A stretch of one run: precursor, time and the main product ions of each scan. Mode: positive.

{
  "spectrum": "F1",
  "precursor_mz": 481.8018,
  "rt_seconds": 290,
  "peakList": {"89.059": 53,"103.074": 100,"117.088": 49,"147.100": 36,"166.057": 22,"183.131": 23,"266.158": 24,"274.888": 25,"417.860": 25,"464.486": 28}
}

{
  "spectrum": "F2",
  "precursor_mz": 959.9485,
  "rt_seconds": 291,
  "peakList": {"219.115": 86,"435.099": 84,"442.481": 81,"564.810": 83,"575.291": 72,"641.621": 73,"687.879": 69,"744.124": 87,"753.367": 100,"866.930": 75}
}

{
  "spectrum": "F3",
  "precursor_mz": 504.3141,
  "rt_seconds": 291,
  "peakList": {"103.075": 100,"117.087": 74,"129.090": 32,"147.098": 76,"179.127": 34,"257.137": 44,"304.802": 32,"373.419": 34,"392.816": 28,"504.307": 81}
}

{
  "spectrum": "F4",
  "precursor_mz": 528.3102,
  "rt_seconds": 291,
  "peakList": {"117.094": 9,"147.100": 15,"156.074": 7,"157.098": 6,"177.109": 6,"315.168": 10,"491.282": 7,"525.306": 9,"525.840": 13,"528.316": 100}
}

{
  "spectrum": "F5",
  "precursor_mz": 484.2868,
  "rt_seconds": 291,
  "peakList": {"103.076": 26,"117.091": 12,"131.092": 10,"191.124": 12,"216.129": 10,"247.073": 10,"396.847": 8,"481.298": 8,"481.788": 14,"484.293": 100}
}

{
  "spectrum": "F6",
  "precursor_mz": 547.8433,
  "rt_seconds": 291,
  "peakList": {"89.063": 49,"103.074": 100,"117.089": 53,"133.084": 73,"147.100": 84,"177.108": 44,"193.046": 41,"288.704": 44,"330.186": 41,"451.373": 41}
}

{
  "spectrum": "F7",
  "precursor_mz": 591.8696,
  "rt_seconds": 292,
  "peakList": {"101.060": 36,"103.075": 100,"117.090": 41,"129.089": 33,"132.099": 28,"147.101": 80,"163.112": 30,"244.139": 28,"245.144": 32,"589.918": 34}
}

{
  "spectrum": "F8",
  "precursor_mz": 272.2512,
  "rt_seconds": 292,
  "peakList": {"84.958": 16,"116.068": 27,"134.119": 14,"203.059": 15,"224.232": 19,"237.901": 14,"241.932": 31,"250.946": 15,"254.249": 100,"261.927": 20}
}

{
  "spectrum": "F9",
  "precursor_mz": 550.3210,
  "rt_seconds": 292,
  "peakList": {"89.057": 12,"103.074": 30,"117.090": 14,"133.086": 14,"191.128": 11,"546.441": 11,"547.314": 13,"547.835": 11,"548.361": 15,"550.329": 100}
}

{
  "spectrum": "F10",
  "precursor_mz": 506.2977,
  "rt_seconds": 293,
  "peakList": {"89.061": 50,"103.076": 78,"233.138": 45,"297.180": 48,"353.146": 60,"395.488": 49,"498.477": 100,"503.798": 62,"504.561": 47,"504.612": 75}
}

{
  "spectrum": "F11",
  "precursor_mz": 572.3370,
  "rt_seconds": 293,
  "peakList": {"103.075": 31,"104.078": 15,"107.071": 26,"117.091": 19,"161.115": 27,"175.093": 16,"380.833": 10,"469.825": 11,"476.019": 11,"572.345": 100}
}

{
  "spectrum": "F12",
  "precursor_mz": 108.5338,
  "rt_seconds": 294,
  "peakList": {"90.947": 59,"96.010": 100,"96.940": 11,"98.872": 21}
}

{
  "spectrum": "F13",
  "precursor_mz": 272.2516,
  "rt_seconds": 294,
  "peakList": {"109.104": 10,"183.195": 6,"186.909": 8,"209.053": 8,"218.118": 8,"223.949": 8,"224.249": 8,"226.891": 9,"254.247": 100,"255.248": 14}
}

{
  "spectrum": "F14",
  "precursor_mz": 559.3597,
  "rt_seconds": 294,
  "peakList": {"88.085": 41,"89.059": 57,"103.075": 51,"117.092": 46,"129.069": 39,"129.087": 47,"131.104": 57,"147.102": 100,"317.329": 47,"487.781": 37}
}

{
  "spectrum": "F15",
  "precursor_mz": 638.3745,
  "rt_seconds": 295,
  "peakList": {"103.078": 55,"147.101": 100,"177.109": 85,"191.120": 55,"292.155": 55,"558.333": 53,"583.331": 55,"635.912": 95,"636.370": 72,"636.416": 63}
}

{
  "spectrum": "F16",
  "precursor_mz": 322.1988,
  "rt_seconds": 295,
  "peakList": {"97.064": 10,"140.037": 100,"141.040": 14,"142.032": 12,"211.050": 11,"299.901": 10,"302.893": 11,"311.913": 14,"320.211": 13,"322.203": 49}
}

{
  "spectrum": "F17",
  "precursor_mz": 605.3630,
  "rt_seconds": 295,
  "peakList": {"87.079": 45,"103.074": 100,"147.098": 51,"187.127": 47,"290.172": 47,"346.316": 47,"447.266": 46,"522.775": 53,"556.285": 47,"603.383": 45}
}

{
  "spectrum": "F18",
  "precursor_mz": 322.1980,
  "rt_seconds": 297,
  "peakList": {"140.035": 100,"226.966": 25,"233.933": 28,"239.217": 19,"241.935": 33,"255.149": 20,"281.891": 24,"295.110": 19,"305.249": 22,"322.197": 54}
}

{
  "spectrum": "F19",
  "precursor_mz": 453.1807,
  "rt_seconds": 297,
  "peakList": {"168.093": 55,"309.906": 52,"338.903": 66,"384.814": 100,"390.842": 57,"394.846": 62,"428.842": 52,"436.863": 61,"438.224": 74,"450.337": 60}
}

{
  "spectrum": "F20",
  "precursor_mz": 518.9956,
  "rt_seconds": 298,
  "peakList": {"133.099": 63,"265.149": 50,"336.195": 51,"349.897": 55,"374.127": 56,"375.715": 53,"395.488": 73,"488.755": 65,"498.499": 53,"507.513": 100}
}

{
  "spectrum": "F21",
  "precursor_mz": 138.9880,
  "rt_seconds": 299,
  "peakList": {"84.960": 100,"102.968": 53,"120.980": 83,"134.939": 19,"137.083": 5,"138.988": 78}
}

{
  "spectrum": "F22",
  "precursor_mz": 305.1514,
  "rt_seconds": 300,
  "peakList": {"145.046": 52,"207.055": 51,"212.105": 77,"229.191": 100,"258.204": 63,"260.913": 81,"287.196": 59,"288.216": 58,"296.147": 49,"303.140": 53}
}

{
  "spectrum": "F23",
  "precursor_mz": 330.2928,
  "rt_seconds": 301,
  "peakList": {"228.226": 15,"261.911": 12,"264.267": 27,"270.139": 14,"283.276": 13,"294.276": 100,"295.914": 12,"299.904": 17,"312.285": 18,"313.308": 12}
}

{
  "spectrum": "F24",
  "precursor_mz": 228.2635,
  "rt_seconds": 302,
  "peakList": {"100.116": 1,"131.084": 3,"143.052": 3,"191.938": 3,"205.001": 2,"208.921": 3,"209.076": 2,"211.165": 2,"222.958": 1,"228.267": 100}
}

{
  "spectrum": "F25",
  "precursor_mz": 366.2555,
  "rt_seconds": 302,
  "peakList": {"103.073": 40,"151.111": 54,"272.906": 50,"290.904": 50,"321.160": 43,"340.895": 46,"347.069": 39,"347.307": 44,"348.256": 100,"349.274": 44}
}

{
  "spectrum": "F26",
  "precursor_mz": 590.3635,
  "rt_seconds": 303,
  "peakList": {"103.076": 34,"117.092": 100,"147.101": 57,"157.083": 28,"161.119": 25,"180.105": 29,"191.126": 52,"227.121": 26,"401.222": 37,"587.344": 31}
}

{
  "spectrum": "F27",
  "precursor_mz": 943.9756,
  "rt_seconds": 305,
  "peakList": {"251.005": 80,"327.144": 86,"380.058": 100,"432.313": 96,"614.664": 83,"648.273": 92,"732.823": 73,"742.866": 83,"765.112": 76,"783.161": 94}
}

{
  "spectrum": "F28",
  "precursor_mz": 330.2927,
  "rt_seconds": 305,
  "peakList": {"94.073": 41,"228.925": 33,"235.043": 35,"259.239": 33,"264.266": 43,"275.864": 29,"291.237": 27,"294.279": 100,"312.290": 64,"318.131": 33}
}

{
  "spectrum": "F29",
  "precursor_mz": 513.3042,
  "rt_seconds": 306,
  "peakList": {"130.099": 5,"133.084": 7,"187.113": 7,"191.131": 8,"249.107": 6,"452.962": 7,"502.995": 7,"511.294": 9,"511.350": 13,"513.311": 100}
}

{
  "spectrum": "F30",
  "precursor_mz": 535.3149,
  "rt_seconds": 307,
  "peakList": {"118.092": 65,"133.085": 100,"167.066": 73,"222.137": 61,"346.826": 82,"430.856": 68,"524.824": 81,"532.326": 64,"533.301": 68,"533.370": 73}
}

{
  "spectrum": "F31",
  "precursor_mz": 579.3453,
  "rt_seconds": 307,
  "peakList": {"129.093": 16,"221.138": 15,"335.971": 16,"366.130": 16,"478.314": 18,"486.522": 17,"507.491": 16,"536.999": 15,"576.716": 16,"579.352": 100}
}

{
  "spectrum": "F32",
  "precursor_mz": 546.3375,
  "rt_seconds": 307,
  "peakList": {"103.075": 100,"117.089": 82,"133.085": 41,"149.115": 41,"191.122": 40,"213.114": 40,"309.339": 46,"406.908": 41,"410.180": 46,"500.562": 43}
}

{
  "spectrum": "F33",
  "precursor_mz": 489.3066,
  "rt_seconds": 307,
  "peakList": {"88.047": 62,"133.085": 48,"161.113": 100,"177.113": 76,"279.112": 59,"289.135": 61,"297.156": 52,"404.156": 56,"412.448": 48,"439.856": 48}
}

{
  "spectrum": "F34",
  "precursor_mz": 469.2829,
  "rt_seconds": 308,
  "peakList": {"125.088": 32,"245.133": 29,"250.829": 30,"321.391": 28,"328.873": 34,"422.321": 32,"440.883": 35,"448.802": 32,"467.278": 35,"469.289": 100}
}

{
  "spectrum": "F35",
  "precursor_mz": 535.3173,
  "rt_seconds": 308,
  "peakList": {"117.089": 57,"223.146": 55,"243.909": 58,"254.908": 58,"351.376": 68,"352.400": 55,"399.357": 57,"407.223": 55,"431.849": 59,"533.364": 100}
}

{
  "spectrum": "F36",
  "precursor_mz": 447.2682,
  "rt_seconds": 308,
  "peakList": {"141.086": 17,"167.140": 18,"262.915": 26,"272.919": 22,"299.898": 27,"392.862": 17,"413.818": 25,"445.262": 18,"445.305": 23,"447.274": 100}
}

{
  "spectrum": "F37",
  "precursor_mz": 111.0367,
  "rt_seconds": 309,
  "peakList": {"87.002": 28,"88.022": 100,"111.040": 34}
}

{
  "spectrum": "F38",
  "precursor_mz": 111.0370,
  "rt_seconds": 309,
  "peakList": {"79.018": 76,"88.025": 85,"99.012": 100}
}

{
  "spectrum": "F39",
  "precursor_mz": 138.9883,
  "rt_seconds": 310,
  "peakList": {"84.963": 60,"102.969": 100,"120.979": 57,"138.989": 33}
}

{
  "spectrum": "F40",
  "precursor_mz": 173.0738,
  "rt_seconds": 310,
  "peakList": {"131.979": 89,"136.981": 78,"137.975": 59,"149.930": 48,"150.012": 87,"156.970": 50,"164.096": 78,"167.983": 100}
}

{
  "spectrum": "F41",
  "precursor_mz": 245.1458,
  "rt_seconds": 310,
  "peakList": {"119.047": 20,"152.047": 22,"178.054": 18,"245.149": 100}
}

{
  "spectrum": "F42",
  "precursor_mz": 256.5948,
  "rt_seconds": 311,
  "peakList": {"107.084": 40,"127.125": 16,"135.080": 20,"154.999": 15,"169.049": 90,"177.093": 20,"236.087": 100,"245.093": 55,"254.098": 71,"255.082": 20}
}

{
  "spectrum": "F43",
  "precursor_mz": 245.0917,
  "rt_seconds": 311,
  "peakList": {"107.084": 29,"124.991": 28,"135.081": 100,"156.041": 28,"177.006": 26,"178.058": 35,"193.947": 44,"215.119": 29,"221.931": 29,"227.081": 54}
}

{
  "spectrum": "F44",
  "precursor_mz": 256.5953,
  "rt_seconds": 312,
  "peakList": {"107.083": 35,"135.079": 100,"178.042": 43,"203.020": 30,"236.195": 30,"239.143": 64,"245.082": 57,"246.097": 30,"252.955": 34,"254.095": 91}
}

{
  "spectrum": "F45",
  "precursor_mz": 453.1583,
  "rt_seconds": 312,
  "peakList": {"130.046": 9,"173.053": 7,"191.124": 7,"263.880": 8,"305.159": 10,"312.865": 8,"337.388": 8,"339.195": 7,"438.038": 7,"453.163": 100}
}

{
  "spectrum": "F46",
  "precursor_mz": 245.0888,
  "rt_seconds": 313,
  "peakList": {"95.085": 50,"119.095": 66,"172.909": 100,"203.019": 66,"209.044": 48,"211.133": 84,"222.022": 61,"227.093": 23,"227.231": 94}
}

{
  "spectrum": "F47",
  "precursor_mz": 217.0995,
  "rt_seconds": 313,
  "peakList": {"117.000": 8,"195.908": 12,"206.965": 8,"217.103": 100}
}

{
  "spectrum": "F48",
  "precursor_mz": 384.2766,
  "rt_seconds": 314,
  "peakList": {"113.075": 15,"115.088": 19,"159.077": 29,"266.850": 13,"268.266": 15,"301.354": 13,"342.186": 15,"350.866": 14,"367.261": 100,"368.259": 21}
}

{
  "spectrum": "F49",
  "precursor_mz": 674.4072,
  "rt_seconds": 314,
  "peakList": {"103.077": 6,"117.090": 12,"205.142": 6,"279.194": 6,"497.826": 5,"671.401": 6,"671.893": 6,"671.922": 6,"672.440": 24,"674.414": 100}
}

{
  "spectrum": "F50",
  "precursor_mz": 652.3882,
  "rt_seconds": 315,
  "peakList": {"103.073": 100,"117.088": 47,"147.101": 88,"161.117": 39,"295.178": 36,"301.157": 35,"460.807": 39,"649.394": 52,"649.918": 55,"650.432": 77}
}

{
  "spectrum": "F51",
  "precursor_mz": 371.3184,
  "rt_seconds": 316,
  "peakList": {"194.036": 7,"213.082": 6,"247.075": 6,"261.131": 6,"268.261": 100,"269.265": 42,"290.897": 6,"308.124": 6,"348.974": 6,"353.140": 7}
}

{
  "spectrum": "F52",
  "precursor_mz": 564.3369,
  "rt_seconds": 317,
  "peakList": {"89.058": 40,"103.074": 60,"133.084": 38,"199.100": 38,"273.156": 38,"289.684": 41,"314.156": 39,"424.485": 42,"561.348": 100,"561.870": 65}
}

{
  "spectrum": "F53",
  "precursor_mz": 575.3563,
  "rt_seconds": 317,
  "peakList": {"103.075": 100,"117.091": 60,"147.099": 95,"161.117": 39,"177.116": 35,"191.120": 48,"235.155": 40,"326.198": 31,"337.224": 45,"355.239": 36}
}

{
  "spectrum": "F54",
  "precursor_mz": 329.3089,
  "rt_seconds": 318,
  "peakList": {"211.200": 3,"228.103": 3,"232.934": 4,"234.078": 4,"250.116": 4,"268.262": 100,"269.235": 3,"269.267": 18,"310.977": 3,"317.383": 4}
}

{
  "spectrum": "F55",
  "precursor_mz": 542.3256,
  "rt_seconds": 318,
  "peakList": {"87.040": 5,"117.090": 14,"161.113": 10,"216.134": 5,"507.496": 10,"511.938": 9,"539.320": 12,"539.851": 6,"540.325": 7,"542.333": 100}
}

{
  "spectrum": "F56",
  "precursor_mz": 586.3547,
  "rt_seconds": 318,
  "peakList": {"117.088": 13,"131.107": 10,"225.020": 9,"401.352": 10,"583.349": 14,"583.842": 23,"583.882": 15,"584.352": 16,"584.375": 12,"586.357": 100}
}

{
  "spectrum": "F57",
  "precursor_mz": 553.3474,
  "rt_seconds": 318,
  "peakList": {"103.073": 45,"105.066": 39,"117.092": 100,"133.084": 97,"147.102": 91,"364.305": 53,"380.323": 48,"420.324": 42,"502.790": 41,"535.728": 41}
}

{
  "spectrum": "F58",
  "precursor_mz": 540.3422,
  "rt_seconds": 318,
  "peakList": {"103.076": 100,"117.092": 93,"131.108": 51,"161.114": 99,"175.131": 54,"191.128": 46,"224.134": 38,"375.823": 49,"456.543": 38,"493.454": 43}
}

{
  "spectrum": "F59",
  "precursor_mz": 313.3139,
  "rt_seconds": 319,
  "peakList": {"93.068": 8,"150.054": 6,"211.208": 11,"217.071": 7,"227.139": 10,"260.204": 6,"268.264": 100,"269.266": 29,"275.119": 8,"311.295": 6}
}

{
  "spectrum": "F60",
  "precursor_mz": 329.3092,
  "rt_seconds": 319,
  "peakList": {"95.083": 9,"96.043": 11,"234.999": 10,"243.045": 11,"268.261": 100,"269.265": 24,"290.906": 11,"306.907": 10,"312.921": 10,"316.895": 9}
}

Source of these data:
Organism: Homo sapiens
MS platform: maXis
This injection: material: facial skin swab; clinical group: healthy; extract: ethanol-water 1:1; method: C18 reverse phase, ESI positive, maXis
Project: Shiseido skin samples
Tags: skin, beauty products
